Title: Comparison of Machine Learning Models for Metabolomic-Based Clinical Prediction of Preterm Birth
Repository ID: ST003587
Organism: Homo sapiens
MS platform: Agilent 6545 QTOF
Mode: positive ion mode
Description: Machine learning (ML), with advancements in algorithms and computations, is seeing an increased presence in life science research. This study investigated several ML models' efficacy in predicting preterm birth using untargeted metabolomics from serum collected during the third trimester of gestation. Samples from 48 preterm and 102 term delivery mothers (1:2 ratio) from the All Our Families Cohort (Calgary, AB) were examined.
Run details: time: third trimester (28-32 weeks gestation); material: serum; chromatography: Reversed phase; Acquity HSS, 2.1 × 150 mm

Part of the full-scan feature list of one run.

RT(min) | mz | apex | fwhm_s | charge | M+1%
9.91 | 267.646 | 9.9e3 | 5 | 2 | 25
9.97 | 723.484 | 6.0e3 | 11 | 1 | 31
9.97 | 291.194 | 8.4e3 | 4 | 1 | 15
9.99 | 347.182 | 3.9e4 | 3 | 1 | 11
10.00 | 490.310 | 5.9e3 | 10 | 2 | 47
10.03 | 454.292 | 2.1e4 | 4 | 1 | 17
10.05 | 679.458 | 8.1e3 | 9 | - | -
10.07 | 359.218 | 8.0e3 | 3 | 1 | 18
10.11 | 267.647 | 3.7e4 | 6 | 2 | 22
10.12 | 496.340 | 5.2e5 | 5 | 1 | 26
10.12 | 518.322 | 4.2e5 | 5 | 1 | 24
10.12 | 991.671 | 1.8e4 | 3 | 1 | 42
10.12 | 515.312 | 1.2e4 | 4 | 2 | 50
10.14 | 546.354 | 3.3e4 | 5 | 1 | 21
10.14 | 568.336 | 2.9e4 | 4 | 1 | 20
10.17 | 289.153 | 4.6e4 | 4 | 1 | 8
10.17 | 267.171 | 8.1e3 | 4 | 1 | 13
10.17 | 309.181 | 8.1e3 | 4 | 1 | 15
10.17 | 389.228 | 5.9e3 | 6 | 1 | 19
10.21 | 371.218 | 1.3e4 | 3 | 1 | 14
10.22 | 635.432 | 6.3e3 | 9 | - | -
10.22 | 446.284 | 5.9e3 | 10 | - | -
10.24 | 522.354 | 1.0e4 | 4 | 1 | 20
10.24 | 366.299 | 6.1e4 | 5 | 1 | 16
10.24 | 663.459 | 4.4e4 | 3 | 1 | 33
10.24 | 321.242 | 2.4e4 | 5 | 1 | 16
10.25 | 343.224 | 4.9e5 | 5 | 1 | 18
10.29 | 387.213 | 1.0e4 | 7 | 1 | 16
10.29 | 287.197 | 6.4e3 | 3 | 1 | 14
10.35 | 371.218 | 9.2e3 | 5 | 1 | 18
10.40 | 533.364 | 6.7e3 | 4 | 1 | 20
10.41 | 553.334 | 1.9e5 | 3 | 1 | 25
10.41 | 531.351 | 8.4e3 | 3 | 1 | 21
10.41 | 548.378 | 6.6e3 | 3 | 1 | 28
10.42 | 576.409 | 8.7e3 | 3 | - | -
10.42 | 489.338 | 8.9e3 | 3 | 1 | 20
10.44 | 269.208 | 5.2e4 | 4 | 1 | 9
10.44 | 522.355 | 1.1e5 | 5 | 1 | 21
10.44 | 544.336 | 4.0e4 | 4 | 1 | 18
10.44 | 445.312 | 1.6e4 | 4 | 1 | 14
10.45 | 280.654 | 9.5e3 | 6 | 2 | 30
10.46 | 313.234 | 3.5e4 | 4 | 1 | 12
10.46 | 401.286 | 2.5e4 | 4 | 1 | 16
10.47 | 357.260 | 2.8e4 | 4 | 1 | 13
10.50 | 481.276 | 4.1e4 | 3 | 1 | 18
10.50 | 221.117 | 9.3e3 | 4 | 1 | 11
10.51 | 299.161 | 8.3e4 | 4 | 1 | 11
10.51 | 322.237 | 4.6e4 | 4 | 1 | 14
10.51 | 294.206 | 1.0e4 | 3 | 1 | 14
10.52 | 371.218 | 1.0e4 | 4 | 1 | 17
10.54 | 331.223 | 1.6e4 | 5 | 1 | 16
10.57 | 389.229 | 1.3e4 | 4 | 1 | 16
10.57 | 345.202 | 1.2e4 | 4 | 1 | 17
10.63 | 373.234 | 3.4e4 | 4 | 1 | 15
10.64 | 396.309 | 1.3e4 | 4 | 1 | 21
10.66 | 421.231 | 2.5e4 | 3 | 1 | 12
10.66 | 277.179 | 8.6e3 | 4 | 1 | 16
10.66 | 399.249 | 7.2e3 | 3 | 1 | 16
10.76 | 373.234 | 2.8e4 | 3 | 1 | 16
10.76 | 90.507 | 7.1e3 | 141 | - | -
10.91 | 291.229 | 2.7e4 | 4 | 1 | 12
10.91 | 345.239 | 1.6e4 | 4 | 1 | 16
10.91 | 343.223 | 1.1e4 | 4 | 1 | 17
10.92 | 495.293 | 7.9e3 | 3 | 1 | 21
10.95 | 301.141 | 3.8e5 | 4 | 1 | 13
10.95 | 579.292 | 2.1e4 | 3 | 1 | 25
10.95 | 279.158 | 1.4e4 | 4 | 1 | 15
10.95 | 149.023 | 1.6e4 | 5 | 1 | 8
10.97 | 324.216 | 8.6e3 | 5 | 1 | 20
11.03 | 379.187 | 6.4e3 | 5 | 1 | 16
11.07 | 349.176 | 9.7e3 | 4 | 1 | 18
11.09 | 327.229 | 1.0e5 | 4 | 1 | 16
11.12 | 415.302 | 7.2e3 | 4 | 1 | 17
11.13 | 283.223 | 8.3e3 | 5 | - | -
11.14 | 371.275 | 8.0e3 | 4 | 1 | 18
11.16 | 373.234 | 4.4e4 | 4 | 1 | 15
11.27 | 373.234 | 4.2e4 | 4 | 1 | 14
11.46 | 327.229 | 6.6e4 | 4 | 1 | 15
11.46 | 350.304 | 1.4e4 | 4 | 1 | 17
11.52 | 325.213 | 1.5e4 | 5 | 1 | 16
11.52 | 348.289 | 7.3e3 | 4 | 1 | 20
11.65 | 315.228 | 7.4e3 | 4 | 1 | 17
11.78 | 309.203 | 1.7e4 | 3 | 1 | 11
11.93 | 144.982 | 8.0e3 | 92 | - | -
12.04 | 327.228 | 6.5e3 | 4 | 1 | 17
12.05 | 437.286 | 3.7e4 | 3 | 1 | 16
12.05 | 367.188 | 1.0e4 | 4 | 1 | 14
12.06 | 329.244 | 6.5e3 | 4 | 1 | 18
12.24 | 494.564 | 6.2e3 | 7 | 1 | 30
12.30 | 357.239 | 3.6e4 | 4 | 1 | 15
12.30 | 380.314 | 7.8e3 | 3 | - | -
12.37 | 361.166 | 9.9e3 | 3 | 1 | 17
12.42 | 380.315 | 2.3e4 | 4 | 1 | 17
12.43 | 357.239 | 6.6e4 | 4 | 1 | 14
12.46 | 682.362 | 1.8e4 | 3 | 1 | 28
12.48 | 659.286 | 1.5e4 | 3 | 1 | 24
12.50 | 337.166 | 1.6e4 | 6 | 1 | 14
12.53 | 522.596 | 1.6e4 | 8 | 1 | 29
12.87 | 550.627 | 1.5e4 | 11 | 1 | 32
12.91 | 121.051 | 3.6e4 | 7 | 1 | 4
